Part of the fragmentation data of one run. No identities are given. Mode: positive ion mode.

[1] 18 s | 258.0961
strong (>30%): 124.0134 124.9733
medium (5-30%): 86.0654 98.9516 104.0787 125.0141 184.0533
weak (<5%): 126.0410 133.0241 143.0579

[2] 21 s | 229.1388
strong (>30%): 142.0629 229.1381
medium (5-30%): 70.0316 84.0493 96.0507 114.0278 124.0495 143.0677 165.0821
weak (<5%): 183.0941

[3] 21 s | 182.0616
strong (>30%): 91.0242 95.0200 119.0230 123.0183 136.0514
medium (5-30%): 77.0065 92.0264 107.0221 118.0384 137.0559

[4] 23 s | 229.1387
strong (>30%): 142.0630 229.1384
medium (5-30%): 70.0321 84.0493 96.0508 114.0280 143.0655
weak (<5%): 114.0643 116.0443 124.0498

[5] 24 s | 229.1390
strong (>30%): 142.0627 229.1383
medium (5-30%): 70.0317 96.0525 114.0283 114.0639 124.0495 170.0598
weak (<5%): 98.0305 116.0424

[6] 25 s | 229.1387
strong (>30%): 142.0627 229.1388
medium (5-30%): 70.0322 96.0522 114.0275 124.0491
weak (<5%): 114.0637 126.0670 143.0666 170.0592

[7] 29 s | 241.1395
strong (>30%): 241.1398
medium (5-30%): 84.0488 109.9967 127.0260 196.0801
weak (<5%): 122.0391 128.0811 144.0744 152.0552 191.0030

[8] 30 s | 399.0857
strong (>30%): 249.0256 275.0431 279.0381
medium (5-30%): 197.0617 250.0307 261.0261 280.0418 289.0587 303.0358 327.0413

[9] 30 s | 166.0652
strong (>30%): 103.0260 120.0548
medium (5-30%): 91.0247 93.0402 104.0292 121.0578
weak (<5%): 77.0062 79.0223 102.0184 105.0177

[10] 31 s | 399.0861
strong (>30%): 249.0242 279.0384
medium (5-30%): 219.0129 250.0320 261.0258 275.0421 276.0455 289.0582 303.0389 327.0385

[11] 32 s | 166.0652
strong (>30%): 103.0259 120.0547
medium (5-30%): 77.0073 79.0226 91.0243 93.0404 104.0298 121.0583
weak (<5%): 95.0203 105.0169

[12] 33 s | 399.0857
strong (>30%): 249.0247 275.0424 279.0374
medium (5-30%): 219.0131 250.0266 261.0246 289.0560 303.0396 327.0399 345.0518

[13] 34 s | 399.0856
strong (>30%): 249.0247 275.0429 279.0369
medium (5-30%): 219.0117 233.0276 250.0296 280.0422 289.0612 303.0392 327.0424

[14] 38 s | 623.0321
strong (>30%): 477.9857 540.0044 558.0151 623.0315
medium (5-30%): 331.9441 393.9642 413.9709 415.9661 455.9839 475.9906

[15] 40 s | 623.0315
strong (>30%): 477.9864 540.0039 558.0160 623.0322
medium (5-30%): 393.9641 413.9702 415.9666 455.9831 475.9899 541.0073

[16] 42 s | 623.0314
strong (>30%): 477.9855 540.0040 623.0319
medium (5-30%): 331.9435 393.9637 413.9707 415.9662 455.9824 475.9902 558.0151

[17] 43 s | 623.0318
strong (>30%): 477.9853 540.0040 558.0148 623.0318
medium (5-30%): 331.9437 393.9640 413.9707 415.9675 455.9829 475.9891

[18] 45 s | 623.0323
strong (>30%): 477.9860 540.0033 558.0156 623.0317
medium (5-30%): 331.9442 393.9643 413.9718 415.9657 455.9818 475.9905

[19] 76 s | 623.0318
strong (>30%): 477.9857 540.0041 558.0145 623.0320
medium (5-30%): 331.9442 393.9644 413.9708 415.9661 455.9839 475.9892

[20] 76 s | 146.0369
strong (>30%): 146.0373
medium (5-30%): 77.0066 91.0238 104.0215 117.0320 118.0385 121.9915
weak (<5%): 128.0257

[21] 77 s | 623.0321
strong (>30%): 477.9851 540.0049 558.0150 623.0323
medium (5-30%): 331.9444 393.9646 413.9713 415.9664 455.9827 475.9893

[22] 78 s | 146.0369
strong (>30%): 146.0367
medium (5-30%): 77.0083 91.0251 104.0208 118.0387 128.0236
weak (<5%): 84.9283

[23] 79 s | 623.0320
strong (>30%): 477.9855 540.0035 623.0316
medium (5-30%): 331.9447 393.9631 413.9711 415.9663 455.9836 475.9893 558.0143

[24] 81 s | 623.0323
strong (>30%): 477.9852 540.0035 558.0143 623.0314
medium (5-30%): 331.9447 393.9633 413.9708 415.9663 455.9827 475.9880

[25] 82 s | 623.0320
strong (>30%): 477.9861 540.0042 558.0146 623.0310
medium (5-30%): 331.9441 393.9638 413.9707 415.9661 455.9831 475.9912

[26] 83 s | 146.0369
strong (>30%): 146.0367
medium (5-30%): 91.0246 117.0310 118.0373 128.0231 129.0293
weak (<5%): 89.0078 104.0206

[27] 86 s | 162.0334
strong (>30%): 116.0229 144.0209 162.0327
medium (5-30%): 89.0081 117.0260 120.0186 145.0245
weak (<5%): 134.0341

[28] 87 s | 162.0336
strong (>30%): 89.0081 116.0233 162.0332
medium (5-30%): 120.0246 144.0206

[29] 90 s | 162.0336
strong (>30%): 116.0226 144.0208 162.0340
medium (5-30%): 89.0078 117.0289 120.0178 134.0331

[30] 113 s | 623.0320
strong (>30%): 477.9857 540.0042 558.0144 623.0314
medium (5-30%): 331.9443 393.9638 413.9718 415.9668 455.9823 475.9891

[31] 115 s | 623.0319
strong (>30%): 477.9851 540.0037 558.0149 623.0316
medium (5-30%): 331.9438 393.9634 413.9707 415.9681 455.9831 475.9894

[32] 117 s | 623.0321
strong (>30%): 477.9853 540.0040 558.0156 623.0314
medium (5-30%): 331.9457 393.9637 413.9717 415.9666 455.9839 475.9899

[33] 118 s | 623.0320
strong (>30%): 477.9867 540.0042 558.0164 623.0316
medium (5-30%): 331.9442 393.9641 413.9707 415.9668 455.9833 475.9889

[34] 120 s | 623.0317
strong (>30%): 477.9859 540.0042 623.0321
medium (5-30%): 331.9435 393.9637 413.9709 415.9669 455.9834 475.9893 558.0152

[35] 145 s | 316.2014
strong (>30%): 102.0625 123.0909
medium (5-30%): 81.0399 84.0504 115.0130 128.0813 316.1990
weak (<5%): 79.0210 105.0431 147.0600

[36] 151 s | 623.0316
strong (>30%): 477.9859 540.0036 558.0156 623.0316
medium (5-30%): 331.9446 393.9635 413.9718 415.9670 455.9828 475.9894

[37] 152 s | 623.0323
strong (>30%): 477.9848 540.0042 558.0154 623.0319
medium (5-30%): 331.9445 393.9639 413.9716 415.9664 455.9822 475.9903

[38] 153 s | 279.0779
strong (>30%): 108.0169 124.0612 155.9892 204.0257
medium (5-30%): 92.0199 122.0450 125.0654 186.0143 213.0967 279.0782

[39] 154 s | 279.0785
strong (>30%): 108.0168 124.0613 155.9893 204.0259
medium (5-30%): 92.0197 122.0456 125.0642 186.0137 213.0961 279.0781

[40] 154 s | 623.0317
strong (>30%): 477.9859 540.0041 623.0319
medium (5-30%): 331.9447 393.9641 413.9713 415.9663 455.9822 475.9900 558.0148

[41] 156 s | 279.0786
strong (>30%): 108.0167 124.0612 155.9892 204.0257
medium (5-30%): 92.0196 95.0310 122.0454 186.0137 213.0967 279.0785

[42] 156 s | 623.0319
strong (>30%): 477.9859 540.0036 623.0318
medium (5-30%): 331.9443 393.9644 413.9693 415.9663 455.9818 475.9910 558.0163

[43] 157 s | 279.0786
strong (>30%): 92.0200 108.0168 124.0615 155.9891 204.0258
medium (5-30%): 122.0454 125.0639 186.0138 213.0963 279.0789

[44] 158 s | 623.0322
strong (>30%): 477.9849 540.0043 623.0319
medium (5-30%): 393.9635 413.9706 415.9667 455.9830 475.9907 541.0066 558.0157

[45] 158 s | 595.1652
strong (>30%): 325.0604 337.0612 349.0625 379.0743 409.0840 421.0873 427.0976 439.1002 457.1062 481.1098

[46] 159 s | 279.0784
strong (>30%): 92.0197 108.0166 124.0609 155.9889 204.0265
medium (5-30%): 120.0545 125.0645 186.0134 213.0963 279.0782

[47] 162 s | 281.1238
strong (>30%): 281.1223
medium (5-30%): 86.0663 108.0171 120.0546 124.0601 204.0237 279.1057
weak (<5%): 92.0233 145.0756 213.0966

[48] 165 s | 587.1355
strong (>30%): 497.1032 551.1099 569.1277 587.1348
medium (5-30%): 327.1687 467.0892 479.0925 509.1060 558.0198 570.1305

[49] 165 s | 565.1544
strong (>30%): 325.0602 337.0628 349.0600 379.0742 391.0737 397.0876 409.0852 433.0838 451.0970 469.1078

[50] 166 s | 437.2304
strong (>30%): 437.2328
weak (<5%): 133.0428 140.0449 167.0857 213.1001 227.0558 251.1118 281.1331 295.1313 435.1819

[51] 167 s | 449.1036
strong (>30%): 299.0436 329.0553 353.0562
medium (5-30%): 300.0474 325.0618 330.0589 339.0747 365.0583 395.0690 413.0801

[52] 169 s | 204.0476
strong (>30%): 144.0207 162.0333
medium (5-30%): 116.0227 163.0364
weak (<5%): 89.0081

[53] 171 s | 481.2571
strong (>30%): 481.2587
medium (5-30%): 125.0703 189.0727 281.1406 283.1525 301.1687 406.2653 424.2794 425.2779 479.2415

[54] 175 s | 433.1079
strong (>30%): 283.0481 313.0600 337.0612
medium (5-30%): 284.0521 309.0654 314.0640 323.0807 349.0623 361.0620 379.0734

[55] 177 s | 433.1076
strong (>30%): 283.0477 313.0603 337.0607
medium (5-30%): 284.0519 309.0646 314.0629 323.0813 349.0610 361.0614 379.0738

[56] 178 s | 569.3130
strong (>30%): 569.3136
medium (5-30%): 566.2634
weak (<5%): 125.0725 184.0525 293.1248 297.1528 307.1445 311.1335 325.1465 567.2709

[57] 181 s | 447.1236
strong (>30%): 283.1566 297.0640 301.1685 327.0769 371.2126 427.2762
medium (5-30%): 298.0667 313.2062 323.0827 409.2664

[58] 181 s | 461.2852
strong (>30%): 283.1573 301.1684
medium (5-30%): 99.0515 125.0702 285.1716 299.1522 302.1712 409.2657 427.2772 461.2858

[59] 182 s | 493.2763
strong (>30%): 225.1119 253.1079 313.1328 331.1452
medium (5-30%): 81.0387 254.1134 281.1422 311.1171 314.1349 329.1305

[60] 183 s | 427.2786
strong (>30%): 159.0432 216.1065
medium (5-30%): 123.0911 173.0759 197.1141 283.1575 313.2050 353.2021 409.2680 425.2067

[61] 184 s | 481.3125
strong (>30%): 125.0704 143.0831 173.0753 191.0872 283.1563 285.1719 301.1678 371.2175 409.2679 427.2814

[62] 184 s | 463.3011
strong (>30%): 283.1573 301.1680
medium (5-30%): 81.0388 184.0545 191.0872 225.1121 265.1434 302.1727 303.1827 427.2791

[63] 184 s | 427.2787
strong (>30%): 159.0436 216.1065
medium (5-30%): 99.0153 115.0123 123.0910 425.2090
weak (<5%): 81.0386 84.0497 102.0624 242.1227

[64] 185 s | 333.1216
strong (>30%): 207.0816
medium (5-30%): 208.0844 333.1223
weak (<5%): 119.0604 121.0776 145.0801 149.0732 227.0901 298.1693 315.1092

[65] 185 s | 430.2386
strong (>30%): 159.0440 216.1059
medium (5-30%): 81.0394 99.0156 102.0631 115.0125 123.0908 217.1101 242.1236 430.2383

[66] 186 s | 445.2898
strong (>30%): 287.0437
medium (5-30%): 225.1127 283.1574 288.0471 303.0385 369.1982 371.2123 401.1860 402.1896 443.2544

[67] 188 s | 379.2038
strong (>30%): 147.0583 173.0756 189.0732 189.1077 213.1098 231.1220 283.1578 301.1679 343.1815 379.1993

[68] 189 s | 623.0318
strong (>30%): 477.9858 540.0039 623.0317
medium (5-30%): 331.9436 393.9633 413.9708 415.9656 455.9826 475.9895 558.0149

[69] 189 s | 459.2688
strong (>30%): 197.1135
medium (5-30%): 198.1181 225.1113 251.1277 281.1396 297.1348 301.0577 315.1453 441.2600 442.2617

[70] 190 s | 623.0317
strong (>30%): 477.9858 540.0036 558.0154 623.0312
medium (5-30%): 331.9445 393.9642 413.9695 455.9831 475.9893 541.0074

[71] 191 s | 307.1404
strong (>30%): 307.1399
medium (5-30%): 97.0369 105.0414 107.0571 109.0724 145.0802 147.0580 162.0574 214.0676 305.1255

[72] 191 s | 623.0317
strong (>30%): 477.9873 540.0049 623.0322
medium (5-30%): 331.9447 393.9647 413.9710 415.9658 455.9827 475.9898 558.0145

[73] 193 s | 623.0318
strong (>30%): 477.9859 540.0044 623.0317
medium (5-30%): 393.9644 413.9714 415.9659 455.9828 475.9899 541.0069 558.0164

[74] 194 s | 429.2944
strong (>30%): 109.0736 429.2956
medium (5-30%): 81.0390 99.0510 121.0755 145.0779 173.0765 411.2827 427.2280 427.2571

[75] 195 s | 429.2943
strong (>30%): 109.0741 429.2951
medium (5-30%): 81.0386 99.0519 173.0757 191.0871 227.1276 255.1613 313.2058 411.2819

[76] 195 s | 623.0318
strong (>30%): 477.9857 540.0043 623.0321
medium (5-30%): 341.0930 393.9634 413.9701 415.9684 455.9824 475.9896 558.0162

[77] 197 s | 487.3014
strong (>30%): 487.3008
medium (5-30%): 97.0362 99.0512 191.0874 225.1125 231.1210 253.1460 255.1622 283.1602 485.2807

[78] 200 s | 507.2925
strong (>30%): 225.1113 253.1088 313.1331
medium (5-30%): 81.0379 254.1138 281.1416 305.1416 311.1171 314.1369 345.1609

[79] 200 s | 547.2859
strong (>30%): 529.2759 547.2861
medium (5-30%): 503.2954 511.2614 530.2779 545.2723
weak (<5%): 369.1607 493.2463 504.2991 531.2743

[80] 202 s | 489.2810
strong (>30%): 487.2999
medium (5-30%): 109.0747 121.0389 121.0750 123.0904 157.0779 267.2187 311.1177 313.1361 341.1640

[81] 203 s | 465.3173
strong (>30%): 125.0703 175.0924 267.1602 269.1768 393.2714 463.2238
medium (5-30%): 147.0924 165.1065 337.2072 411.2838

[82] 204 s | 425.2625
strong (>30%): 351.1870
medium (5-30%): 183.0964 225.1097 281.1394 283.1580 352.1901 353.1984 423.2311
weak (<5%): 171.0593 213.1473

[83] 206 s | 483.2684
strong (>30%): 483.2687
medium (5-30%): 123.0550 283.1565 409.2651 427.2759 481.2364 481.2721
weak (<5%): 125.0717 191.0848 410.2752

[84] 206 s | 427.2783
strong (>30%): 225.1113 283.1567 351.1859 353.2023
medium (5-30%): 191.0881 255.1602 284.1610 352.1915 354.2072 409.2672

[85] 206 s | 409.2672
strong (>30%): 173.0757 191.0873 225.1107 255.1607 283.1577 313.2076 335.1904 407.0726 407.1988 409.2620

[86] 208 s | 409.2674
strong (>30%): 191.0877 255.1223 255.1600 283.1564 407.0697 407.1971
medium (5-30%): 145.0780 173.0762 313.2064 335.1898

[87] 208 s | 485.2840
strong (>30%): 485.2851
medium (5-30%): 99.0521 159.0936 191.0840 227.1272 255.1619 283.1558 285.1742 313.2060 483.2521

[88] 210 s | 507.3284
strong (>30%): 109.0737 411.2861 505.2389
medium (5-30%): 107.0585 173.0762 185.1124 191.0887 227.1267 393.2706 471.3051

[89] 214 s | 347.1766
strong (>30%): 159.0586 201.0729 227.0907
medium (5-30%): 145.0784 161.0382 187.0915 202.0763 213.0735 283.1572 329.1642

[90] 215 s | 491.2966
strong (>30%): 81.0381 99.0512 109.0748 161.0379 253.1075 255.1264 313.1345 315.1467 343.1818 489.2453

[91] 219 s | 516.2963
strong (>30%): 125.9962 208.0461 337.2445 462.2623
medium (5-30%): 209.0487 213.1479 254.1895 319.2338 338.2439 463.2656

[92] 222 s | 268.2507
strong (>30%): 268.2511
medium (5-30%): 95.0562 109.0735 152.9961
weak (<5%): 81.0376 97.0731 119.0226 135.0926 169.0801 252.2496

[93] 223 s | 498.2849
strong (>30%): 125.9968 337.2433
medium (5-30%): 159.0951 161.1088 319.2303 331.0720 338.2438 355.2549 356.2575 480.2758

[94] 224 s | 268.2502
strong (>30%): 268.2501
medium (5-30%): 69.0378 95.0554 107.0574 109.0748 119.0599 152.9945
weak (<5%): 81.0392 105.0426 182.0853

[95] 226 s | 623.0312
strong (>30%): 477.9858 540.0045 623.0322
medium (5-30%): 331.9449 393.9636 413.9713 415.9673 455.9826 475.9902 558.0161

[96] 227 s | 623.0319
strong (>30%): 477.9856 540.0040 623.0320
medium (5-30%): 331.9437 393.9635 413.9718 415.9665 455.9831 475.9908 558.0165

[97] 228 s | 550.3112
strong (>30%): 184.0538
medium (5-30%): 104.0786 547.2806 547.3193 548.2986 550.3048
weak (<5%): 86.0664 119.0587 251.1128 534.3114

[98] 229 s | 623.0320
strong (>30%): 477.9854 540.0038 558.0159 623.0312
medium (5-30%): 331.9439 393.9636 413.9716 415.9663 455.9815 475.9885

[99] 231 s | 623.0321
strong (>30%): 477.9865 540.0042 558.0153 623.0317
medium (5-30%): 331.9433 393.9640 413.9716 415.9674 455.9831 475.9901

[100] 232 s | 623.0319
strong (>30%): 477.9856 540.0047 623.0319
medium (5-30%): 331.9442 393.9641 415.9654 455.9830 475.9899 541.0075 558.0151

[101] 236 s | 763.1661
strong (>30%): 147.0207 477.1118
medium (5-30%): 148.0254 184.0535 313.0600 478.1152 763.1667
weak (<5%): 130.0973 479.1191 761.3988

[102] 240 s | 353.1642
strong (>30%): 353.1636
medium (5-30%): 107.0553 133.0756 143.0613 145.0795 171.0966 173.1106 320.2131 333.1958 351.2038

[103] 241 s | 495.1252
strong (>30%): 287.0425 495.1246
medium (5-30%): 288.0473 315.0397 316.0435 465.1132 477.1156
weak (<5%): 317.0538 493.2471 493.2738

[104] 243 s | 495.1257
strong (>30%): 287.0419 495.1254
medium (5-30%): 95.0562 153.0689 161.1112 257.0287 288.0503 315.0397 327.0427 477.1128

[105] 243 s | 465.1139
strong (>30%): 257.0309 286.0349 447.1026 465.1131
medium (5-30%): 258.0350 285.0273 287.0415 432.0774 435.1010 448.1056

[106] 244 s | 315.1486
strong (>30%): 187.0562
medium (5-30%): 149.0734 157.0428 159.0579 171.0601 188.0591 199.0574 213.0735 214.0762 227.1264

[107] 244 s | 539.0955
strong (>30%): 539.0952
medium (5-30%): 184.0544 331.0725 387.0793
weak (<5%): 332.0715 389.0909 421.0551 521.0877 536.2905 537.3011

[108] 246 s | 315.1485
strong (>30%): 149.0726 187.0567 197.1132 253.1812 271.1917
medium (5-30%): 155.0636 159.0951 163.0905 175.0911 211.1306

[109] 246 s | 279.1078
strong (>30%): 201.0284 219.0403
medium (5-30%): 173.0308 202.0327 220.0427
weak (<5%): 171.0146

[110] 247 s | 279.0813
strong (>30%): 201.0284 219.0403 279.0809
medium (5-30%): 173.0318 183.0156 202.0329 220.0453

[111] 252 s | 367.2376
strong (>30%): 367.2375
medium (5-30%): 79.0233 91.0234 105.0432 107.0573 121.0749 365.2201
weak (<5%): 161.0736 161.1130 199.1286

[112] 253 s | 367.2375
strong (>30%): 365.2198 367.2375
medium (5-30%): 91.0237 95.0578 119.0582 121.0747 135.0927 137.0716 151.0513 195.0802

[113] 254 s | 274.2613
strong (>30%): 274.2611
medium (5-30%): 88.0448 106.0582 256.2497
weak (<5%): 70.0325 102.0636 119.0564 212.2220 230.2312 257.2551

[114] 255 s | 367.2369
strong (>30%): 367.2384
medium (5-30%): 95.0547 107.0577 121.0721 147.0944 171.0584 173.1102 181.0635 365.1834 365.2219

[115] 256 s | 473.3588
strong (>30%): 473.3594
medium (5-30%): 107.0570 123.0904 135.0921 145.0785 159.0952 161.1114 189.1449 191.1617 301.2032

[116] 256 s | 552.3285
strong (>30%): 184.0538
medium (5-30%): 185.0575 401.0938 402.1006 427.0776 521.0864 535.1024
weak (<5%): 284.0569 428.0775 536.1057

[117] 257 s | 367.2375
strong (>30%): 367.2367
medium (5-30%): 107.0566 119.0606 183.0969 365.2206
weak (<5%): 95.0546 105.0413 159.0970 165.0725 365.1828

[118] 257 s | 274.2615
strong (>30%): 274.2610
medium (5-30%): 88.0465 91.0240 102.0653 106.0585 107.0571 145.0764 227.1304 256.2495 261.0364

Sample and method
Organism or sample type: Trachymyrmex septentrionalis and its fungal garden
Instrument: impact HD
Sample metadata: chamber: bottom; extract: dichloromethane:methanol 2:1; material: fungus garden; latitude and longitude as deposited: 34.70 N, 78.62 W
Dataset: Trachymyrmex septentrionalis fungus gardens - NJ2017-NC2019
